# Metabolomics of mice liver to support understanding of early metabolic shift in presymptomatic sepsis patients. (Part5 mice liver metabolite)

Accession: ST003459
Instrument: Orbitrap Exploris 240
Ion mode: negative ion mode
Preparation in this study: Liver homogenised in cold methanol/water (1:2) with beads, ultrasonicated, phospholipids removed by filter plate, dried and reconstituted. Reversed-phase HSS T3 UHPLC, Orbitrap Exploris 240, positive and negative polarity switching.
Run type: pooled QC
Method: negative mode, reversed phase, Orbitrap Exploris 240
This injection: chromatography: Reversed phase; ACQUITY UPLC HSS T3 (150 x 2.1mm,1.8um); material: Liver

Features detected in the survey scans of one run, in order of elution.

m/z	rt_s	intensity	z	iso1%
283.077	241	8.4e4	-	-
294.088	241	7.1e4	-	-
448.212	241	6.2e4	-	-
298.050	241	6.2e4	-	-
343.031	241	6.0e4	1	36
432.011	241	5.8e4	-	-
336.235	241	5.6e4	-	-
302.063	241	5.6e4	-	-
267.012	241	5.4e4	-	-
339.838	241	5.0e4	-	-
370.195	241	4.8e4	-	-
189.858	241	4.3e4	-	-
153.900	241	4.3e4	-	-
98.907	241	4.2e4	-	-
284.066	242	1.7e5	-	-
379.218	242	1.1e5	-	-
187.109	242	1.1e5	-	-
265.015	242	9.5e4	-	-
425.224	242	6.6e4	-	-
231.054	242	5.8e4	-	-
493.211	242	4.2e4	-	-
302.988	242	4.1e4	-	-
320.864	242	4.0e4	-	-
308.864	242	4.0e4	-	-
300.992	242	3.9e4	-	-
274.037	242	4.2e4	-	-
210.879	245	5.1e4	-	-
119.908	245	4.3e4	-	-
283.856	245	5.3e4	-	-
511.793	247	1.4e5	-	-
100.934	248	2.5e5	-	-
129.936	248	2.4e5	-	-
199.899	248	2.1e5	-	-
123.902	248	1.9e5	-	-
133.907	248	1.2e5	-	-
303.913	248	1.1e5	-	-
252.916	248	1.0e5	-	-
248.904	248	9.8e4	-	-
242.888	248	7.9e4	-	-
496.790	248	5.4e4	1	27
91.912	249	9.1e4	-	-
122.894	249	5.9e4	-	-
304.869	250	2.1e5	1	15
101.941	250	2.0e5	-	-
348.859	250	2.0e5	-	-
143.935	250	1.9e5	-	-
389.003	250	1.7e5	-	-
233.931	250	1.7e5	-	-
158.908	250	9.0e4	-	-
213.918	250	8.0e4	-	-
550.876	250	3.9e4	-	-
596.882	250	1.6e5	1	32
254.952	250	1.6e5	-	-
266.978	250	1.2e5	-	-
332.968	250	1.0e5	-	-
287.987	250	8.9e4	-	-
292.000	250	7.7e4	-	-
256.948	250	7.6e4	-	-
166.051	250	7.4e4	-	-
608.121	250	7.0e4	-	-
292.926	250	6.7e4	-	-
523.032	250	6.3e4	-	-
290.929	250	6.0e4	-	-
387.943	250	5.9e4	-	-
513.004	250	4.0e4	-	-
130.087	250	3.9e4	-	-
157.931	250	3.7e4	-	-
350.070	251	2.4e5	-	-
321.015	251	2.4e5	1	13
284.026	251	2.2e5	1	12
220.991	251	2.2e5	-	-
445.188	251	2.1e5	1	21
358.103	251	1.6e5	1	15
273.015	251	1.3e5	-	-
267.986	251	9.4e4	-	-
103.920	251	9.2e4	-	-
559.181	251	8.2e4	-	-
681.971	251	8.2e4	1	44
306.080	251	7.4e4	-	-
352.067	251	7.3e4	-	-
404.109	251	7.1e4	-	-
377.089	251	7.1e4	-	-
464.063	251	7.0e4	-	-
377.151	251	6.5e4	-	-
87.925	251	6.5e4	-	-
255.961	251	6.3e4	-	-
89.941	251	6.2e4	-	-
222.988	251	6.0e4	-	-
299.007	251	5.8e4	-	-
373.076	251	5.7e4	-	-
370.161	251	5.4e4	-	-
852.299	251	4.9e4	-	-
431.954	251	4.6e4	-	-
317.021	251	4.5e4	-	-
396.076	251	4.4e4	-	-
314.114	251	3.9e4	-	-
363.107	251	3.9e4	-	-
274.023	251	3.8e4	-	-
288.995	251	3.7e4	-	-
265.989	252	2.7e5	-	-
